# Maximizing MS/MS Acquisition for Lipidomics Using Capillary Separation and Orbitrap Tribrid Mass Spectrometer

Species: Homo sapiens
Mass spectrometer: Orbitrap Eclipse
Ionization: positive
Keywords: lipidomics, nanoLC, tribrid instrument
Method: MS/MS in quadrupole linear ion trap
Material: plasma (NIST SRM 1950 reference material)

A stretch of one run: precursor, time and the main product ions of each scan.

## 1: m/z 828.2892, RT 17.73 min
111.9251   8 | 121.0050   11 | 123.1010   12 | 125.0211   5
163.0450   5 | 184.0090   42 | 184.8750   6 | 300.0820   5
340.2660   100 | 366.1591   7 | 387.2270   19 | 399.2920   5
444.1841   8 | 466.3370   15 | 642.9610   8 | 645.1250   5
726.9540   7 | 740.0901   9 | 741.1520   32 | 757.1620   6
811.0040   8 | 811.4611   11

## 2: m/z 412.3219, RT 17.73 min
102.0940   5 | 123.0981   24 | 140.1500   6 | 184.1281   13
202.0650   40 | 283.2960   37 | 312.2500   100 | 324.2130   7
325.2640   6 | 340.3410   42 | 341.2350   11

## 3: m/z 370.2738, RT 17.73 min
56.9800   34 | 81.0270   29 | 83.9890   21 | 95.1041   16
119.0930   32 | 123.0540   59 | 143.0280   22 | 149.0010   58
150.0540   38 | 166.9250   62 | 168.0460   35 | 184.1440   15
202.0531   48 | 216.2190   17 | 219.1140   26 | 247.1570   100
282.0510   18 | 298.9530   18 | 299.9910   73 | 308.2390   52
313.2570   16 | 328.1460   29

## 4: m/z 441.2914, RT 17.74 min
385.3030   15 | 386.2320   100

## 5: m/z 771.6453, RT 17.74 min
69.0380   25 | 79.0601   21 | 81.0500   98 | 83.1201   62
93.0680   36 | 95.0780   100 | 97.0891   67 | 107.0691   48
109.0780   52 | 111.0871   34 | 131.0770   25 | 133.0680   21
135.1141   19 | 147.0811   23 | 149.0491   23 | 163.1600   73
173.1501   47 | 175.1301   77 | 181.1730   37 | 193.2160   43
209.1911   32 | 228.1931   44

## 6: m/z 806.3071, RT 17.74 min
81.0050   38 | 83.1090   34 | 86.1050   7 | 97.9510   9
109.1380   34 | 111.1251   16 | 123.0810   22 | 137.0621   12
151.0921   7 | 184.0300   100 | 196.2021   8 | 210.2040   8
249.2220   12 | 266.3260   50 | 284.2721   15 | 292.2701   58
310.2650   82 | 490.0940   51 | 534.0890   25 | 574.0440   8
770.3580   22 | 788.3060   29

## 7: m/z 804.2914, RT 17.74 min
81.0260   13 | 97.0941   6 | 123.1100   7 | 125.9820   6
135.1541   4 | 140.0040   5 | 149.1900   4 | 154.0430   4
165.1020   5 | 182.1650   13 | 184.0860   14 | 210.1181   5
212.1711   6 | 226.1850   22 | 228.1100   9 | 238.1220   8
282.2760   36 | 290.3290   16 | 308.2520   100 | 308.8040   5
621.5260   6

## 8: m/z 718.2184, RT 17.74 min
67.0190   5 | 68.9980   6 | 81.0301   12 | 83.0560   7
86.0920   5 | 95.1180   20 | 97.0891   12 | 109.0620   15
111.0721   5 | 123.0960   12 | 126.1620   5 | 137.1090   6
139.9940   4 | 184.0531   100 | 196.1730   9 | 210.2211   6
222.2231   17 | 236.2351   7 | 240.1940   27 | 254.1750   15
535.4841   6

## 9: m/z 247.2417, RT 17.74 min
55.0080   12 | 57.0011   11 | 67.0820   43 | 78.9871   32
79.9911   25 | 80.9351   45 | 83.0841   14 | 93.0311   47
94.0350   25 | 95.1200   38 | 107.1431   28 | 108.0550   37
109.1210   21 | 110.1420   19 | 121.1310   93 | 122.1090   100
135.1371   53 | 136.1091   68 | 149.1090   24 | 150.0491   31
164.1930   14 | 192.1480   10

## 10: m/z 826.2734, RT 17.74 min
80.9880   6 | 184.0600   20 | 284.2281   5 | 340.3300   10
341.3320   15 | 342.2530   4 | 385.2050   49 | 441.2890   100
768.4020   4 | 780.2510   4 | 784.1840   4 | 808.2661   6

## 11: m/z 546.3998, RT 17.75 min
104.1210   16 | 159.0941   45 | 293.3300   9 | 409.3920   100
487.3520   26 | 546.3950   9

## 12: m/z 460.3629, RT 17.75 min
56.9621   5 | 66.9861   11 | 74.0451   6 | 85.0820   6
95.0721   8 | 109.1230   5 | 113.1120   8 | 123.0120   4
148.9180   5 | 187.1210   15 | 188.1970   12 | 313.3160   24
314.3411   66 | 320.1250   6 | 405.2440   12 | 425.3940   4
426.3491   100 | 443.2170   5

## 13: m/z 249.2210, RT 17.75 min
56.9530   42 | 66.9731   11 | 69.0420   8 | 81.0440   21
83.0770   7 | 93.0410   9 | 95.0480   25 | 109.1030   18
118.1380   10 | 119.1490   7 | 121.1300   10 | 123.1070   11
133.0161   11 | 135.0510   7 | 137.1040   10 | 147.0980   11
149.0790   10 | 161.0660   19 | 179.1290   11 | 193.0810   22
231.2271   9 | 249.2200   100

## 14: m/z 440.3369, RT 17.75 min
93.0350   6 | 123.0940   5 | 141.0730   21 | 174.1090   4
202.1521   100 | 340.3790   11

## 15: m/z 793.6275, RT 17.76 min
80.9861   33 | 94.0800   10 | 150.0691   7 | 164.1470   8
178.0100   11 | 184.0130   15 | 192.1940   5 | 206.1861   14
220.1370   13 | 221.1431   93 | 250.1581   100 | 266.1541   24
362.3380   15

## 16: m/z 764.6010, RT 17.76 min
81.0280   33 | 86.0681   7 | 93.8930   11 | 94.9360   7
104.9700   11 | 131.0750   10 | 133.1000   10 | 136.0420   7
137.0031   6 | 164.0631   10 | 184.0650   29 | 192.1100   10
206.0730   12 | 221.2270   68 | 248.1410   12 | 250.1810   100
266.2130   40 | 362.1591   14 | 379.3220   14 | 581.5120   7
705.5070   14 | 746.5510   25

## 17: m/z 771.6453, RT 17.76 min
81.0811   63 | 83.0851   47 | 84.0910   21 | 93.1030   29
95.0680   100 | 97.0611   47 | 98.0900   25 | 107.0750   37
109.1460   33 | 111.0970   21 | 121.0870   21 | 131.0770   27
133.1240   21 | 163.0311   35 | 164.1460   19 | 173.0690   25
174.1060   17 | 176.1410   30 | 180.9480   18 | 184.0570   70
194.1600   19 | 209.1950   21

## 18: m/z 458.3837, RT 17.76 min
56.9460   21 | 70.9741   5 | 85.0270   7 | 88.0961   7
127.1210   90 | 139.1131   10 | 181.0290   4 | 185.0831   27
199.0551   4 | 202.0430   14 | 203.1021   100 | 245.0970   11
301.2241   26 | 308.3361   25 | 315.1650   10 | 327.1570   5
357.2420   9 | 385.2231   5 | 402.1760   7 | 441.2531   7

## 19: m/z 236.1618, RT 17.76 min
55.9691   16 | 56.9551   38 | 57.9771   10 | 76.9471   7
95.0780   44 | 104.0240   23 | 105.0170   10 | 106.9980   6
115.0930   5 | 133.1500   7 | 137.9831   4 | 140.9050   48
162.0590   5 | 171.0941   6 | 175.9290   5 | 179.1641   4
180.0750   21 | 190.0410   4 | 218.9711   100 | 221.1491   4

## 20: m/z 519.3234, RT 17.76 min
57.0100   4 | 104.1031   14 | 159.0240   31 | 160.0031   10
291.0721   6 | 314.3010   4 | 347.2260   17 | 351.1851   9
381.2931   8 | 382.3550   35 | 403.2700   4 | 407.2480   100
441.2680   4 | 460.2990   22 | 463.3350   76

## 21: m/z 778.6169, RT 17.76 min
83.0811   5 | 86.0250   6 | 128.0351   5 | 141.9980   20
184.0961   100 | 221.0891   4 | 268.0051   5 | 283.8960   6
393.1730   6

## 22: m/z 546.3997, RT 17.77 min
104.1141   15 | 105.0950   5 | 159.0320   68 | 159.9420   23
294.3100   8 | 409.3640   19 | 410.3610   100 | 488.2870   27

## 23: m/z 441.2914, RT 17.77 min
69.0230   4 | 203.1431   12 | 221.1250   7 | 238.9971   9
313.2491   5 | 331.2100   15 | 386.2510   10 | 387.1900   100
425.3510   6

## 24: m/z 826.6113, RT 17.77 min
86.0500   12 | 95.0681   14 | 97.0590   14 | 104.0530   19
124.9611   14 | 162.9100   16 | 184.0630   96 | 202.0840   31
203.1041   22 | 284.2761   25 | 285.1780   14 | 340.3860   32
341.3070   70 | 342.3900   67 | 343.3891   26 | 385.2320   50
403.2960   13 | 441.3200   100 | 456.1050   11 | 521.0270   12
625.3741   12 | 626.5240   51

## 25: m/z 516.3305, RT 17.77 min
102.1070   15 | 103.1291   4 | 132.1260   4 | 137.0060   24
138.0210   5 | 143.0130   4 | 152.9780   27 | 153.9840   6
156.9340   6 | 173.0390   4 | 184.9630   9 | 191.0550   5
203.0650   100 | 203.9910   34 | 221.0320   13 | 499.4000   8

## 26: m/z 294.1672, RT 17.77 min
54.9550   15 | 56.9341   42 | 68.9960   16 | 81.0391   13
83.0870   12 | 95.0591   15 | 97.1040   11 | 100.9760   10
110.1100   11 | 111.0280   11 | 123.0490   23 | 124.0301   16
137.0520   10 | 149.0120   10 | 156.9780   11 | 160.9641   35
165.0370   15 | 203.1670   32 | 221.1371   72 | 248.1340   100
266.0760   19 | 276.2990   16

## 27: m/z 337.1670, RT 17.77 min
156.9771   21 | 164.9830   18 | 167.0161   28 | 168.9910   20
171.0150   59 | 174.9500   47 | 181.0560   24 | 183.0000   27
184.9821   66 | 188.9830   100 | 193.0530   16 | 194.9691   22
197.0361   18 | 198.9651   36 | 202.9601   34 | 209.0161   22
210.9921   26 | 225.0620   59 | 239.0370   35 | 253.0990   21
319.1430   16 | 335.1410   18

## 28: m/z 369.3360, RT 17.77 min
57.0060   57 | 67.0120   14 | 69.0180   22 | 81.0820   37
83.0650   34 | 85.0260   11 | 95.0900   53 | 102.1251   30
109.1080   40 | 111.1470   19 | 148.9980   75 | 167.0070   65
215.0851   46 | 257.1080   38 | 281.1270   17 | 298.9780   86
311.2570   11 | 312.3230   59 | 313.1880   100 | 327.0770   35
333.2700   13 | 351.2931   31

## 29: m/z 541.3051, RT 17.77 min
102.1230   100 | 123.1401   13 | 133.0390   5 | 229.1670   9
275.1480   19 | 283.2300   4 | 284.2860   8 | 340.2850   33
341.3430   53 | 481.3300   16 | 485.3890   4 | 523.2500   7

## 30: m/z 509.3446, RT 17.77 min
57.0020   6 | 71.0760   6 | 86.0971   10 | 89.0940   30
102.1031   6 | 104.1011   100 | 105.1070   8 | 133.0200   19
177.1351   8 | 184.0701   98 | 283.1430   7 | 327.2010   4
467.2981   6 | 474.5790   5 | 492.4250   21 | 493.4720   13

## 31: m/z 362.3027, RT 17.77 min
57.0220   94 | 67.0250   9 | 69.0751   8 | 71.0470   11
81.0650   18 | 83.0330   20 | 95.0771   17 | 96.0411   8
99.1311   11 | 102.1120   7 | 107.0580   10 | 109.0610   10
121.1391   32 | 123.1470   12 | 135.1360   23 | 148.9751   100
251.0860   98 | 253.2760   30 | 271.2490   31 | 289.1030   6
307.2010   51 | 345.3030   31

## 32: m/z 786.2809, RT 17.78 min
69.0660   6 | 81.0821   12 | 86.0390   5 | 95.0920   17
97.1240   8 | 98.0611   8 | 109.0630   15 | 112.1480   7
113.1280   11 | 121.1340   6 | 123.1630   6 | 126.0990   6
154.0950   15 | 168.1190   6 | 182.0400   7 | 184.0780   100
196.1700   8 | 200.0311   8 | 220.1610   5 | 290.2791   35
308.2390   89 | 768.4430   5

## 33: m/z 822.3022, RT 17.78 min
70.0490   12 | 79.0070   12 | 81.0491   59 | 83.0151   39
93.1221   11 | 95.0731   100 | 97.0101   22 | 98.0550   11
109.1070   56 | 112.0900   15 | 121.1510   17 | 123.0280   16
140.0961   17 | 149.1110   30 | 154.0041   11 | 184.0930   72
192.1170   29 | 264.1620   11 | 282.2320   15 | 286.1790   12
308.2831   16 | 490.1470   20

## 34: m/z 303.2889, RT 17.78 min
44.9021   54 | 57.0191   100 | 68.9990   14 | 70.9791   52
81.0680   16 | 89.0360   88 | 95.1121   18 | 99.0560   15
107.1421   56 | 109.0980   21 | 121.0820   17 | 123.0961   20
132.9970   12 | 135.1030   14 | 145.0330   13 | 147.0631   15
149.1190   18 | 163.1210   12 | 165.0970   12 | 247.1220   19
257.1570   14 | 285.2610   31

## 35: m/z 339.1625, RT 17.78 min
55.0370   48 | 57.0151   84 | 67.0790   35 | 69.0851   100
71.1001   30 | 81.0760   68 | 85.0810   21 | 93.1210   19
97.1121   81 | 109.1190   52 | 111.1210   34 | 121.1390   51
123.1490   20 | 135.1440   46 | 149.1021   25 | 163.1270   14
177.0420   18 | 191.0610   29 | 227.0201   16 | 247.2121   25
265.2281   32 | 283.1610   71

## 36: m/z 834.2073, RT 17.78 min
81.0850   4 | 95.1190   6 | 97.1030   4 | 98.1180   9
112.0591   8 | 121.0230   4 | 140.1100   24 | 154.0430   19
184.1380   6 | 193.1460   5 | 210.2121   100 | 212.1241   43
220.1411   18 | 238.1651   13 | 256.1860   65

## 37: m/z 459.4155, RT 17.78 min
74.0321   79 | 95.1300   12 | 109.0341   11 | 127.1070   29
128.1390   13 | 146.9510   16 | 148.9910   22 | 167.0950   13
185.1060   13 | 203.1660   33 | 204.1451   30 | 220.9480   18
225.0341   27 | 239.0690   30 | 295.1931   12 | 298.7900   13
299.1180   12 | 313.2380   25 | 347.1931   24 | 381.2980   26
403.2570   100 | 441.3230   13

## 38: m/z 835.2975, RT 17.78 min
81.0320   27 | 82.9850   23 | 95.1070   40 | 97.0601   16
109.1190   31 | 112.0530   16 | 121.1060   16 | 123.1261   20
126.0701   26 | 140.0990   39 | 154.0870   24 | 183.1641   15
184.0050   29 | 210.1880   100 | 211.2381   94 | 213.2360   40
221.0840   18 | 239.1850   18 | 241.1440   57 | 256.1550   70
257.1850   58 | 595.0240   16

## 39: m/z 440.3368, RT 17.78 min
56.9810   4 | 159.0251   4 | 202.0840   7 | 203.1550   7
339.2510   5 | 357.2470   13 | 385.3010   100 | 395.3451   5
413.3300   8

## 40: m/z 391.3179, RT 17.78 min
56.9630   14 | 71.0850   17 | 149.0130   100 | 167.0510   11
335.2350   15 | 373.3310   4

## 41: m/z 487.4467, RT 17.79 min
66.9461   5 | 74.0370   21 | 102.0971   12 | 103.1040   5
109.1171   19 | 119.0100   6 | 135.9820   18 | 155.0521   13
173.0760   11 | 174.2141   5 | 218.0910   5 | 229.1440   81
299.2510   100 | 347.3841   7 | 453.4290   63

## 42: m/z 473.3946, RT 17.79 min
88.0411   100 | 109.0800   4 | 123.0870   4 | 361.2140   8
417.2040   16 | 455.2900   10

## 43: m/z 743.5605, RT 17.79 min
125.0181   5 | 184.0571   100 | 185.1490   8 | 379.3200   25
386.1080   8 | 386.4341   19 | 428.2240   5 | 724.7180   5

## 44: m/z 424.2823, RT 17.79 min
55.0450   17 | 57.0280   45 | 68.9070   17 | 71.0350   31
80.9760   18 | 85.0181   35 | 88.9410   29 | 95.0160   24
96.9980   35 | 99.0480   100 | 102.1390   13 | 109.0890   20
111.0640   18 | 123.1271   23 | 133.0020   21 | 137.0480   34
142.0121   45 | 147.0740   13 | 239.1431   23 | 364.3010   15
368.1680   33 | 406.3510   95

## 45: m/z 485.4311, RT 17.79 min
83.0080   12 | 100.1131   100 | 102.0471   46 | 109.0820   10
111.1011   14 | 123.0620   16 | 133.0480   13 | 146.8981   20
164.9481   14 | 184.0790   36 | 202.0331   27 | 205.0751   14
255.0520   11 | 285.1170   10 | 313.2081   11 | 325.2410   21
337.0300   31 | 339.1270   19 | 421.1170   11 | 425.4370   23
429.1670   14 | 467.3200   27

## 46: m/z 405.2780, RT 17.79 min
56.9310   48 | 69.0770   26 | 71.0460   37 | 81.0900   36
83.0260   23 | 85.0360   20 | 95.0921   50 | 97.0460   32
109.1490   43 | 111.0411   22 | 121.1240   22 | 123.0711   34
133.0980   17 | 137.1000   27 | 149.0340   41 | 165.0100   17
223.0561   34 | 224.0030   33 | 293.0901   20 | 300.0860   40
349.1471   100 | 387.2640   68

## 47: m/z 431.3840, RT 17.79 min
57.0020   7 | 72.9770   4 | 91.0330   4 | 109.1030   6
119.0880   58 | 123.0841   5 | 133.0291   12 | 135.1280   6
149.1350   4 | 171.1111   79 | 199.2050   100 | 269.1370   22
275.1440   5 | 319.2350   10 | 361.0811   15 | 375.1610   37
413.4040   14

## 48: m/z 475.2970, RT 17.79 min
251.0190   9 | 307.1640   40 | 363.1201   100 | 419.2510   17

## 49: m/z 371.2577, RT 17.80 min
57.0300   100 | 71.0940   13 | 73.0080   30 | 91.0910   29
101.1121   26 | 109.0891   7 | 111.0611   47 | 129.0580   62
147.0580   28 | 149.0740   10 | 150.9900   4 | 166.9870   6
202.9641   9 | 259.1220   32 | 268.9441   8 | 284.9961   50
299.0170   7 | 301.0710   10 | 315.1841   47 | 335.2591   4
353.1770   4 | 354.9980   17

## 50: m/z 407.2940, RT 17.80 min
56.9880   18 | 131.0251   24 | 187.0710   16 | 215.1151   4
239.1740   10 | 243.2240   15 | 257.1570   9 | 271.1790   17
295.1541   100 | 351.2881   57 | 389.3510   5

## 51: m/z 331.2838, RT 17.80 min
54.9770   11 | 57.0101   100 | 66.9790   17 | 69.0150   31
71.0660   59 | 81.1040   40 | 82.9911   30 | 85.0691   43
95.0991   71 | 97.0580   35 | 99.0590   37 | 108.0581   19
109.0421   37 | 111.0680   14 | 121.1060   10 | 123.1540   18
137.1060   11 | 149.0840   11 | 239.2100   10 | 257.1520   14
275.1160   39 | 313.3060   61

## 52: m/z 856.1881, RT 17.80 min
82.9440   23 | 86.0751   38 | 95.0421   19 | 104.0860   29
184.0341   100 | 203.0340   20 | 239.2180   24 | 335.1291   19
356.6670   83 | 357.7931   44 | 359.8811   19 | 384.6970   25
385.4101   31 | 515.7030   30 | 541.7530   23 | 556.8461   28
597.8990   33 | 598.8420   24 | 619.8170   23 | 630.3030   22
688.3030   24 | 720.4680   21

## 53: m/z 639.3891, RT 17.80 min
86.0350   5 | 178.9630   6 | 184.0451   11 | 192.8700   7
206.8630   4 | 221.0340   4 | 233.0410   8 | 247.0790   10
263.0040   7 | 303.1241   7 | 357.0840   6 | 358.2780   4
359.1270   100 | 418.3031   4 | 456.3560   23 | 471.1291   7
527.0170   5 | 527.3800   11 | 580.4451   17 | 582.3300   5
583.2770   23 | 621.3990   23

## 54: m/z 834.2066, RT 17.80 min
81.0330   55 | 82.9830   25 | 95.0721   56 | 97.0660   32
109.0640   39 | 121.1381   24 | 123.1191   30 | 135.0640   21
137.0520   26 | 149.1520   21 | 154.1390   26 | 184.0620   39
210.1611   56 | 211.1620   75 | 212.1480   39 | 241.1091   100
256.0670   43 | 257.1560   53 | 354.7780   35 | 355.1420   34
479.1821   21 | 594.9120   33

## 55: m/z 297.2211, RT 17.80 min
54.9271   42 | 56.9900   70 | 69.0780   49 | 71.0690   31
72.9681   23 | 81.0490   56 | 83.0610   50 | 91.0350   32
95.0790   46 | 111.0570   26 | 121.0561   31 | 133.0441   81
135.0960   31 | 199.1431   25 | 201.1210   26 | 225.0220   47
227.0741   100 | 241.1510   39 | 255.1660   23 | 279.1880   43
280.9980   36 | 283.0471   53

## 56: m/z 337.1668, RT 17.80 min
54.9640   31 | 57.0580   76 | 69.0551   79 | 70.9670   45
83.0660   77 | 95.1291   59 | 97.0871   100 | 109.0980   37
111.0591   74 | 114.1540   32 | 121.1600   36 | 135.1370   44
171.9401   41 | 175.9900   51 | 186.0311   50 | 189.0320   43
189.9301   92 | 203.9770   30 | 226.0600   51 | 240.0901   40
303.2560   54 | 321.3110   49

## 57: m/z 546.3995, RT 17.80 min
74.0270   8 | 86.0950   7 | 104.1230   44 | 119.0600   5
159.0100   100 | 159.9411   53 | 161.0780   33 | 184.0700   33
409.3850   17 | 410.3140   25 | 411.3600   96 | 471.4080   5
488.2310   10 | 489.2860   55 | 530.4420   10

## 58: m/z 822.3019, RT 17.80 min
123.1561   11 | 202.1320   13 | 283.2890   9 | 284.2621   13
340.3730   100 | 366.3980   6 | 402.2600   8 | 623.5151   26

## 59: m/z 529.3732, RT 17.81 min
104.1001   73 | 184.0291   100 | 511.4700   17

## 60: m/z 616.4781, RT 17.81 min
81.0270   6 | 88.0831   52 | 95.1200   15 | 123.1140   8
142.1340   23 | 185.0000   33 | 202.1481   7 | 213.0900   16
215.1520   10 | 216.1140   11 | 239.2151   6 | 313.3580   15
325.2260   8 | 337.2780   7 | 338.3610   7 | 343.1820   26
425.5230   8 | 441.3380   39 | 453.3521   100 | 469.3170   16
545.2480   5 | 581.4520   20
